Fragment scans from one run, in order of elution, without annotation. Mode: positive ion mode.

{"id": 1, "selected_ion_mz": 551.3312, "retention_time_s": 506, "peak_list": [[551.330, 100], [549.475, 4], [549.314, 9], [548.458, 3], [548.383, 3], [532.446, 2], [507.351, 2], [495.265, 6], [493.251, 2], [478.258, 3], [477.259, 11], [451.276, 5], [450.266, 2], [449.260, 11], [421.194, 2], [384.217, 2], [338.115, 3], [337.111, 2]]}

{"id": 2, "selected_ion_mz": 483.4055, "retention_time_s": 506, "peak_list": [[483.404, 100], [481.568, 2], [481.426, 2], [481.357, 5], [481.268, 1], [480.558, 3], [480.425, 2], [434.365, 1], [121.105, 1]]}

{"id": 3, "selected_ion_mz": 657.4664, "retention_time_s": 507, "peak_list": [[657.469, 100], [655.936, 1], [655.444, 2], [655.097, 1], [654.951, 1], [654.465, 2], [654.424, 2], [654.385, 1], [653.872, 1], [504.318, 1], [339.115, 1], [310.289, 1], [309.281, 1], [90.978, 1]]}

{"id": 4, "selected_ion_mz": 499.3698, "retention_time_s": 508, "peak_list": [[499.371, 100], [497.420, 84], [497.287, 11], [496.581, 6], [496.424, 12], [496.375, 10], [322.878, 4], [261.120, 4], [226.953, 5], [158.969, 5]]}

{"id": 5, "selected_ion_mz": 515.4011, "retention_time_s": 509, "peak_list": [[515.402, 100], [513.376, 10], [512.443, 2], [512.367, 2], [495.356, 2], [477.342, 3], [475.321, 2], [245.139, 2], [125.095, 1]]}

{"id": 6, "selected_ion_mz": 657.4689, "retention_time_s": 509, "peak_list": [[657.469, 100], [655.932, 1], [655.539, 1], [655.446, 2], [654.524, 1], [654.447, 1], [654.388, 1], [653.953, 1], [310.291, 1], [261.116, 1]]}

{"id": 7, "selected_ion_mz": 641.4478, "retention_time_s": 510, "peak_list": [[641.449, 100], [639.929, 1], [639.460, 4], [639.377, 1], [638.934, 2], [638.527, 1], [638.427, 3], [638.375, 1], [621.438, 1], [472.760, 1], [389.263, 1], [366.145, 1], [338.116, 1], [337.112, 3], [326.206, 1], [325.206, 3], [305.163, 2], [117.094, 1]]}

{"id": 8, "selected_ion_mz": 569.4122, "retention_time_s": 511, "peak_list": [[569.413, 100], [567.872, 2], [567.465, 8], [567.378, 4], [567.324, 2], [566.470, 2], [566.423, 2], [549.460, 1], [311.286, 1], [226.957, 3], [165.093, 1], [158.966, 1], [135.118, 1], [133.105, 1], [101.061, 1]]}

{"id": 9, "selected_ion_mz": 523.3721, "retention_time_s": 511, "peak_list": [[523.370, 100], [521.452, 5], [521.356, 35], [520.382, 4], [520.342, 4], [520.268, 4], [508.399, 5], [314.277, 3], [313.279, 16], [309.283, 7], [267.125, 5], [212.101, 3], [211.098, 18], [210.083, 4], [209.081, 11], [173.139, 4], [149.099, 3], [140.109, 3]]}

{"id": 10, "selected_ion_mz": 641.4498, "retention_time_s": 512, "peak_list": [[641.450, 100], [639.902, 1], [639.445, 2], [638.929, 1], [638.514, 1], [638.427, 2], [447.301, 1], [389.258, 1], [337.110, 1], [325.204, 1], [305.162, 1], [175.137, 1], [117.093, 1]]}

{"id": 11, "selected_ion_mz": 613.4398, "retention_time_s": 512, "peak_list": [[613.441, 100], [611.923, 15], [611.542, 1], [611.420, 20], [610.933, 1], [610.529, 3], [610.421, 3], [610.357, 1], [609.932, 1], [576.409, 1], [561.874, 2], [561.376, 2], [546.347, 2], [545.358, 2], [337.107, 1], [317.178, 5]]}

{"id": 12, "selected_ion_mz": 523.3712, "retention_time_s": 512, "peak_list": [[523.369, 100], [521.468, 3], [521.357, 30], [521.283, 3], [520.466, 2], [520.385, 2], [520.275, 1], [508.383, 2], [314.282, 3], [313.280, 11], [309.284, 5], [267.124, 6], [245.141, 2], [212.103, 3], [211.098, 17], [209.081, 3]]}

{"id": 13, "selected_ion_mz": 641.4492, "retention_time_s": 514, "peak_list": [[641.449, 100], [639.431, 1], [638.441, 1], [325.206, 1], [305.162, 1], [175.137, 1], [117.092, 1]]}

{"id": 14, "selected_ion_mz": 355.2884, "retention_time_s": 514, "peak_list": [[355.424, 13], [355.288, 100], [355.209, 5], [354.418, 34]]}

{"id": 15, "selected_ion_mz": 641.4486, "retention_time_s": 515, "peak_list": [[641.449, 100], [639.453, 1], [638.429, 1], [505.342, 1], [447.303, 1], [389.261, 1], [305.162, 1], [117.092, 1]]}

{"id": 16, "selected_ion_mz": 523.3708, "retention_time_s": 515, "peak_list": [[523.371, 100], [521.439, 2], [521.356, 34], [520.379, 2], [508.461, 1], [507.446, 1], [506.447, 3], [314.284, 1], [313.277, 3], [309.287, 1], [267.126, 1], [211.097, 3], [209.083, 3]]}

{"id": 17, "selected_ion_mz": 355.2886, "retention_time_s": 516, "peak_list": [[355.289, 100], [353.277, 6], [353.222, 5]]}

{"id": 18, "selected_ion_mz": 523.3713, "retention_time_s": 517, "peak_list": [[523.370, 100], [521.440, 1], [521.355, 25], [520.429, 2], [520.372, 2], [509.459, 1], [508.456, 1], [508.387, 1], [506.452, 2], [505.442, 1], [436.399, 1], [211.097, 2], [209.083, 1], [95.084, 1]]}

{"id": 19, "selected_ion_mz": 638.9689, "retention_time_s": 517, "peak_list": [[637.446, 100], [636.496, 28], [636.420, 51], [635.507, 44], [635.449, 45], [621.432, 56], [571.412, 39], [563.387, 35], [505.343, 48], [447.305, 50], [389.259, 52], [325.206, 51], [313.202, 29], [305.164, 47], [233.179, 42], [175.134, 57], [157.105, 29], [117.091, 49]]}

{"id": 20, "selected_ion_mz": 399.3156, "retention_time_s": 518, "peak_list": [[399.316, 100], [397.465, 4], [397.339, 6], [397.299, 5], [396.462, 8], [149.063, 3], [109.102, 12]]}

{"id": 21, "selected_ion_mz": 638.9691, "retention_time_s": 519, "peak_list": [[637.436, 100], [637.203, 18], [636.503, 47], [636.432, 46], [635.492, 37], [635.435, 67], [571.410, 29], [563.383, 38], [505.342, 16], [447.302, 33], [389.258, 45], [338.119, 23], [337.111, 36], [325.205, 48], [305.163, 38], [175.138, 17], [157.106, 22], [117.093, 51]]}

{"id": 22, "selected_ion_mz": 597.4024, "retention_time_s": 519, "peak_list": [[597.403, 100], [595.433, 30], [595.375, 21], [595.314, 11], [594.911, 8], [594.500, 10], [594.451, 13], [594.412, 14], [594.346, 38], [574.401, 6], [539.273, 6], [538.281, 14], [386.389, 7], [279.242, 7], [261.134, 32], [172.138, 8], [101.059, 7]]}

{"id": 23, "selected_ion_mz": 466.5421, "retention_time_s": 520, "peak_list": [[466.542, 100], [464.419, 3], [464.346, 2], [463.409, 4], [447.334, 3]]}

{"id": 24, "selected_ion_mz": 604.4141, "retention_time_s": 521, "peak_list": [[604.413, 100], [602.911, 3], [602.457, 10], [602.372, 3], [602.070, 2], [601.915, 3], [601.454, 14], [601.367, 6], [553.271, 3], [479.277, 2], [428.740, 2], [428.237, 3], [365.142, 16], [343.223, 2], [333.197, 3], [283.271, 3], [261.115, 4], [101.060, 3]]}

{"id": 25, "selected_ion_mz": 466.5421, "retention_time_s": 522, "peak_list": [[466.544, 100], [464.354, 3], [463.307, 2], [449.400, 3], [189.165, 2]]}

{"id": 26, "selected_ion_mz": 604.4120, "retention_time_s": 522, "peak_list": [[604.412, 100], [602.470, 9], [602.418, 6], [601.450, 14], [479.268, 2], [428.238, 3], [366.148, 2], [365.147, 14], [337.112, 2], [283.268, 3], [281.254, 2], [261.114, 2], [115.078, 2], [101.061, 3], [90.978, 3], [81.072, 2]]}

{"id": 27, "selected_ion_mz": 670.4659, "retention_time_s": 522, "peak_list": [[670.469, 100], [668.941, 1], [668.521, 4], [668.473, 6], [668.410, 3], [667.911, 2], [667.528, 12], [667.463, 8], [641.449, 1], [634.447, 1], [389.253, 1], [365.136, 1], [338.110, 1], [337.109, 7], [233.179, 1], [186.126, 1], [144.080, 1], [117.094, 1]]}

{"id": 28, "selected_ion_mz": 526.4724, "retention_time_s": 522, "peak_list": [[526.471, 100], [524.862, 4], [524.612, 2], [524.457, 37], [524.370, 6], [523.617, 2], [523.463, 2], [523.377, 4], [523.314, 2], [508.461, 5], [507.450, 5], [506.446, 9], [490.447, 2], [468.428, 1], [436.402, 4], [227.133, 4], [201.169, 2], [135.116, 2]]}

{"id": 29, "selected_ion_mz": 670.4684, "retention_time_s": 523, "peak_list": [[670.471, 100], [668.958, 1], [668.529, 3], [668.458, 2], [667.964, 1], [667.901, 1], [667.526, 5], [667.469, 2], [667.408, 3], [505.345, 1], [365.143, 1], [337.110, 2], [325.207, 1], [175.137, 1], [117.092, 1]]}

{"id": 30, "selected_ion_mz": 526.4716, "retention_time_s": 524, "peak_list": [[526.472, 100], [524.456, 44], [524.366, 8], [523.608, 2], [523.449, 3], [523.378, 5], [509.464, 2], [508.461, 7], [507.446, 6], [506.444, 15], [489.442, 2], [488.434, 3], [437.420, 2], [436.401, 5], [386.386, 2], [245.148, 1], [151.115, 2], [95.087, 2]]}

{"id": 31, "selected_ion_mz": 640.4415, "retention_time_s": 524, "peak_list": [[640.442, 100], [638.929, 8], [638.514, 11], [638.436, 14], [637.910, 4], [637.506, 14], [637.454, 18], [637.417, 15], [637.315, 3], [637.202, 7], [636.939, 4], [590.392, 3], [507.347, 3], [505.344, 4], [337.109, 11], [325.203, 6], [305.162, 5], [226.954, 3]]}

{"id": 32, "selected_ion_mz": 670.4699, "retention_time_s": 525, "peak_list": [[670.470, 100], [668.521, 1], [668.460, 1], [667.522, 2], [667.466, 1], [563.389, 1], [447.303, 1], [389.260, 1], [337.112, 2], [175.137, 1], [117.093, 1]]}

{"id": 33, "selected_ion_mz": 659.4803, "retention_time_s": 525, "peak_list": [[659.471, 67], [657.501, 100], [656.948, 15], [656.453, 45], [656.401, 18], [621.432, 26], [564.394, 21], [563.390, 17], [505.346, 16], [448.304, 14], [447.303, 40], [389.259, 63], [331.212, 17], [313.202, 16], [305.165, 30], [175.136, 47], [117.093, 59], [99.083, 13]]}

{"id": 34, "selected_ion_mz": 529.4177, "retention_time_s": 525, "peak_list": [[529.418, 100], [527.475, 25], [527.417, 4], [527.341, 2], [526.472, 48], [509.459, 2], [508.465, 4], [469.432, 1], [468.421, 2], [437.402, 1], [436.392, 1], [135.117, 1]]}

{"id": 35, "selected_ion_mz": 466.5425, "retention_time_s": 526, "peak_list": [[466.544, 100], [464.391, 2], [464.342, 3], [463.331, 3], [449.404, 3], [448.404, 4], [95.087, 2]]}

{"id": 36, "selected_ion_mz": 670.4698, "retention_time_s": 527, "peak_list": [[670.470, 100], [667.519, 1], [667.475, 1], [667.445, 1], [505.345, 1], [447.299, 1], [407.207, 1], [389.255, 1], [117.093, 1]]}

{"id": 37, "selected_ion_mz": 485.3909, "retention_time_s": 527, "peak_list": [[485.391, 100], [483.450, 3], [483.374, 5], [482.444, 4], [482.376, 3], [467.447, 2], [466.456, 2], [466.401, 2], [455.436, 2], [445.325, 2], [443.309, 1], [397.386, 2], [175.148, 2], [165.092, 2], [107.088, 3]]}

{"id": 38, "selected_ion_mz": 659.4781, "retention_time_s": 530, "peak_list": [[657.501, 100], [656.472, 28], [621.430, 27], [563.381, 34], [505.347, 44], [503.327, 14], [448.303, 17], [447.301, 61], [389.259, 48], [371.251, 15], [331.216, 28], [313.205, 15], [305.165, 26], [255.158, 17], [186.128, 17], [175.138, 35], [117.092, 60], [115.078, 17]]}

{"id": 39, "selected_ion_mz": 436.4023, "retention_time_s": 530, "peak_list": [[436.402, 100], [434.385, 1], [434.323, 2], [433.315, 3], [247.855, 1], [151.129, 2]]}

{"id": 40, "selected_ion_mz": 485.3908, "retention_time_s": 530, "peak_list": [[485.390, 100], [483.444, 2], [483.359, 9], [482.574, 3], [482.437, 2], [482.385, 2], [466.447, 2], [456.442, 2], [455.433, 3], [447.327, 2], [437.419, 2], [398.392, 2], [397.390, 3], [215.186, 2], [149.137, 2], [147.120, 3]]}

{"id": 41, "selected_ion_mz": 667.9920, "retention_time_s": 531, "peak_list": [[666.429, 17], [665.506, 37], [665.451, 35], [665.098, 13], [664.474, 28], [621.431, 17], [563.389, 14], [525.514, 50], [524.512, 100], [505.344, 32], [459.333, 33], [448.307, 13], [447.300, 19], [407.210, 10], [389.258, 35], [186.126, 15], [175.137, 14], [117.093, 34]]}

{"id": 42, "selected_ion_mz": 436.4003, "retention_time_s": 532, "peak_list": [[436.402, 100], [434.326, 1], [433.313, 1], [419.343, 1], [173.133, 1], [151.125, 1], [123.121, 1]]}

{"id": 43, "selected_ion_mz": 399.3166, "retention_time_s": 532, "peak_list": [[399.315, 100], [397.337, 27], [381.347, 3], [95.088, 3]]}

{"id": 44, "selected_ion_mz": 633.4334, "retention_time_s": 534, "peak_list": [[633.431, 100], [631.431, 28], [630.921, 3], [630.470, 9], [630.429, 12], [608.728, 3], [608.408, 2], [608.064, 4], [362.940, 2], [351.228, 3], [309.282, 6], [307.270, 3], [283.263, 4], [281.249, 4], [226.954, 7], [211.065, 2], [158.967, 4], [101.060, 4]]}

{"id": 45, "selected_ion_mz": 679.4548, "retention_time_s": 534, "peak_list": [[679.445, 70], [677.551, 5], [677.459, 12], [677.403, 6], [676.533, 6], [676.465, 5], [675.968, 3], [537.517, 5], [536.511, 14], [506.366, 2], [505.355, 6], [491.337, 3], [423.209, 8], [366.145, 24], [365.142, 100], [339.118, 2], [338.116, 10], [337.109, 41]]}

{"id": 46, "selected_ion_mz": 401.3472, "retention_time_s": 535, "peak_list": [[401.350, 32], [399.315, 100], [399.227, 3], [383.338, 7], [365.327, 8], [189.132, 5], [175.116, 5], [163.152, 3], [159.119, 6], [149.133, 3], [147.118, 3], [145.103, 3], [135.118, 3], [123.118, 3], [109.101, 4], [105.072, 3], [95.088, 3], [81.071, 6]]}

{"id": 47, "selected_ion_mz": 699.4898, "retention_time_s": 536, "peak_list": [[699.492, 100], [697.980, 1], [697.478, 2], [696.973, 1], [696.560, 1], [696.470, 2], [696.116, 1], [621.432, 1], [505.345, 1], [459.331, 1], [447.306, 1], [389.259, 1], [349.191, 1], [261.109, 1], [233.181, 1], [226.954, 1], [175.133, 1], [117.092, 1]]}

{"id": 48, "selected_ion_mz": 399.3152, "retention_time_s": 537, "peak_list": [[399.315, 100], [397.298, 4], [383.336, 8], [365.326, 5], [303.280, 3], [215.185, 3], [197.136, 3], [186.141, 3], [175.114, 6], [161.134, 3], [159.122, 4], [157.101, 4], [147.117, 3], [135.119, 3], [119.089, 4], [109.101, 3], [95.087, 6], [93.074, 3]]}

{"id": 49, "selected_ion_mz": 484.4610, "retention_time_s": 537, "peak_list": [[484.462, 100], [482.564, 12], [482.442, 29], [482.336, 9], [481.568, 15], [481.426, 19], [481.371, 13], [481.322, 9], [466.448, 19], [463.415, 15], [456.441, 10], [455.437, 14], [437.421, 14], [398.397, 10], [397.386, 19], [243.217, 10]]}

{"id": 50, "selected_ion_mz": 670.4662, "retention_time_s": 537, "peak_list": [[670.467, 100], [668.956, 6], [668.467, 18], [668.404, 7], [668.082, 4], [667.962, 11], [667.763, 4], [667.525, 15], [667.454, 28], [667.384, 6], [667.088, 8], [633.427, 4], [619.419, 5], [526.517, 4], [365.146, 5], [325.204, 5], [233.078, 5], [143.108, 9]]}

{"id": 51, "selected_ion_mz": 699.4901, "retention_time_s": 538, "peak_list": [[699.490, 100], [697.476, 1], [696.476, 1], [621.429, 1], [563.384, 1], [505.342, 1], [447.304, 1], [389.259, 1], [349.187, 1], [175.136, 1], [117.090, 1]]}

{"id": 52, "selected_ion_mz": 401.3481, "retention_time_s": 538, "peak_list": [[401.349, 25], [399.315, 100], [383.330, 4], [275.239, 3], [199.149, 4], [175.116, 4], [173.134, 3], [163.113, 3], [161.133, 3], [159.119, 7], [149.136, 5], [147.120, 3], [135.118, 5], [121.103, 3], [119.088, 4], [109.102, 8], [107.085, 5], [105.072, 3]]}

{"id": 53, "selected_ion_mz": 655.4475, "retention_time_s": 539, "peak_list": [[655.445, 100], [653.905, 2], [653.450, 18], [653.072, 2], [652.945, 3], [652.750, 3], [652.429, 11], [652.089, 4], [637.407, 2], [633.438, 2], [632.946, 4], [632.438, 6], [387.251, 2], [339.116, 9], [338.114, 38], [337.109, 41], [311.296, 5], [305.162, 6]]}

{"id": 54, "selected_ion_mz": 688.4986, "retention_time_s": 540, "peak_list": [[686.967, 63], [686.466, 100], [685.497, 42], [679.472, 29], [621.430, 37], [563.388, 56], [506.353, 23], [505.345, 56], [447.300, 71], [389.259, 90], [371.249, 23], [331.211, 32], [313.204, 29], [233.178, 33], [175.136, 63], [157.106, 23], [117.092, 72], [115.076, 29]]}

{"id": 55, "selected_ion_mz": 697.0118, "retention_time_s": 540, "peak_list": [[695.473, 39], [694.557, 5], [694.470, 79], [693.467, 100], [679.472, 7], [621.423, 9], [563.384, 9], [506.355, 8], [505.351, 18], [447.301, 14], [437.221, 11], [389.257, 10], [313.206, 5], [233.178, 5], [211.095, 7], [175.135, 7], [157.107, 8], [117.092, 11]]}

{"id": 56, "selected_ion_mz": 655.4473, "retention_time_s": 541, "peak_list": [[655.446, 100], [653.947, 5], [653.536, 4], [653.448, 11], [653.084, 2], [652.936, 2], [652.753, 2], [652.528, 5], [652.449, 12], [652.087, 4], [632.937, 3], [632.444, 5], [620.421, 2], [504.328, 2], [339.116, 6], [338.113, 39], [337.111, 36], [305.161, 4]]}

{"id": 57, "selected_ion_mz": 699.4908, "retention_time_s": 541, "peak_list": [[699.491, 100], [697.478, 1], [563.386, 1], [505.345, 1], [447.300, 1], [389.259, 1], [117.093, 1]]}

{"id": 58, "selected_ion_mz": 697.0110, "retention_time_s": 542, "peak_list": [[695.479, 36], [694.470, 84], [693.468, 100], [679.471, 7], [621.427, 9], [563.383, 9], [506.356, 7], [505.352, 28], [447.299, 10], [437.219, 8], [389.256, 13], [331.216, 6], [313.205, 6], [233.179, 5], [186.127, 8], [175.136, 13], [157.107, 10], [117.093, 12]]}

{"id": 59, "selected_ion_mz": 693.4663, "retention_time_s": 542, "peak_list": [[693.468, 100], [691.483, 7], [690.507, 3], [563.389, 4], [506.355, 5], [505.357, 13], [483.376, 3], [447.304, 5], [438.225, 3], [437.223, 7], [389.257, 4], [331.212, 3], [313.206, 3], [211.098, 4], [186.126, 3], [175.134, 3], [157.105, 3], [117.092, 4]]}

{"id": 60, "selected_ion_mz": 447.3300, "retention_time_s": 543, "peak_list": [[447.331, 100], [445.342, 3], [445.316, 2], [445.241, 7], [444.345, 5], [389.177, 3], [333.113, 2], [315.103, 2], [259.036, 1], [187.039, 1], [179.071, 3], [165.092, 3]]}

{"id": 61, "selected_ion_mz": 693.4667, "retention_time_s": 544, "peak_list": [[693.466, 100], [691.502, 14], [691.451, 17], [690.483, 8], [679.475, 6], [563.384, 6], [550.525, 6], [506.358, 9], [505.353, 17], [447.298, 11], [437.221, 5], [389.259, 13], [357.287, 7], [233.176, 7], [211.099, 7], [175.137, 6], [117.091, 7], [115.079, 5]]}

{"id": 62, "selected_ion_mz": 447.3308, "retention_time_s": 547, "peak_list": [[447.330, 100], [445.336, 3], [445.239, 6], [444.347, 13], [389.180, 4], [315.095, 4], [259.034, 2], [179.071, 5]]}

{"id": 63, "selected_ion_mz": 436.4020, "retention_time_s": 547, "peak_list": [[436.401, 100], [434.383, 2], [421.353, 1], [301.221, 2], [287.239, 2], [214.258, 1], [184.890, 2], [163.115, 2], [149.098, 2], [137.135, 1]]}

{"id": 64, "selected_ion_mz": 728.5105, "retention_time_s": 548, "peak_list": [[728.512, 100], [726.976, 1], [726.842, 2], [726.633, 1], [726.512, 9], [726.180, 13], [725.983, 4], [725.847, 21], [725.753, 1], [725.505, 22], [724.982, 16], [724.474, 2], [699.484, 1], [599.442, 2], [389.258, 1], [365.140, 2], [175.136, 1], [117.091, 1]]}

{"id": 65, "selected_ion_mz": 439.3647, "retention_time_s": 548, "peak_list": [[439.364, 51], [437.406, 56], [437.242, 2], [437.198, 3], [436.401, 100], [436.323, 3], [421.356, 4], [301.220, 5], [287.240, 7], [233.193, 3], [233.157, 3], [159.119, 2], [149.136, 2], [149.098, 2], [147.118, 3], [137.133, 4], [133.105, 2], [109.103, 3]]}

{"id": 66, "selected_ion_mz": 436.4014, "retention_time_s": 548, "peak_list": [[436.402, 100], [434.389, 3], [269.232, 2], [233.194, 2], [184.890, 2], [95.090, 2]]}

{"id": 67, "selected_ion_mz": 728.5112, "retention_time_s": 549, "peak_list": [[728.512, 100], [726.850, 1], [726.515, 3], [726.432, 1], [726.180, 7], [725.986, 2], [725.845, 9], [725.505, 9], [724.982, 5], [679.472, 1], [563.388, 1], [505.342, 1], [447.299, 1], [389.253, 1], [117.090, 1]]}

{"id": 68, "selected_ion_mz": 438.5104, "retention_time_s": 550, "peak_list": [[438.511, 88], [436.401, 100], [436.292, 1], [214.252, 1], [161.135, 1]]}

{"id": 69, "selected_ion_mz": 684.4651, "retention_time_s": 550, "peak_list": [[684.466, 100], [682.518, 4], [682.467, 3], [681.959, 7], [681.529, 5], [681.457, 17], [681.354, 1], [680.954, 24], [680.467, 2], [662.460, 2], [661.967, 5], [661.457, 4], [366.145, 6], [365.145, 3], [339.120, 2], [337.111, 2], [157.124, 1], [87.047, 2]]}

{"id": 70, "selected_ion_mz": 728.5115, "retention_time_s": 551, "peak_list": [[728.512, 100], [726.841, 1], [726.515, 2], [726.180, 3], [725.989, 1], [725.848, 5], [725.511, 4], [724.980, 2], [679.472, 1], [621.430, 1], [563.385, 1], [505.344, 1], [447.301, 1], [389.258, 1], [186.127, 1], [175.135, 1], [117.092, 1]]}

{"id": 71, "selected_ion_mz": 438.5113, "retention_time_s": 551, "peak_list": [[438.512, 100], [436.401, 89]]}

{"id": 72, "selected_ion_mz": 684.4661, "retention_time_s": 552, "peak_list": [[684.466, 100], [682.466, 4], [681.960, 6], [681.462, 18], [680.953, 26], [680.862, 2], [680.821, 2], [680.450, 2], [666.505, 2], [661.964, 3], [661.463, 6], [648.451, 2], [632.441, 2], [367.150, 3], [366.143, 4], [365.140, 3], [339.116, 2], [338.112, 2]]}

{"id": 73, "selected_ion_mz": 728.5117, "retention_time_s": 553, "peak_list": [[728.512, 100], [726.845, 1], [726.511, 1], [726.180, 2], [725.845, 4], [725.508, 4], [724.982, 1], [679.471, 1], [621.428, 1], [505.340, 1], [447.299, 1], [389.254, 1], [337.111, 1], [175.134, 1]]}

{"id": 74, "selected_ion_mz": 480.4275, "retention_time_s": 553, "peak_list": [[480.428, 73], [478.428, 3], [478.367, 25], [477.361, 40], [464.425, 6], [463.420, 39], [462.418, 100]]}

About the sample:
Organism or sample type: Homo sapiens
MS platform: impact
Study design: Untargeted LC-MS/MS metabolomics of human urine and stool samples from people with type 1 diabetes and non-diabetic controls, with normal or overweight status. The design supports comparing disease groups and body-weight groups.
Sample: method: C18 RP-UHPLC, positive mode, Bruker Maxis Impact; material: Urine
Study: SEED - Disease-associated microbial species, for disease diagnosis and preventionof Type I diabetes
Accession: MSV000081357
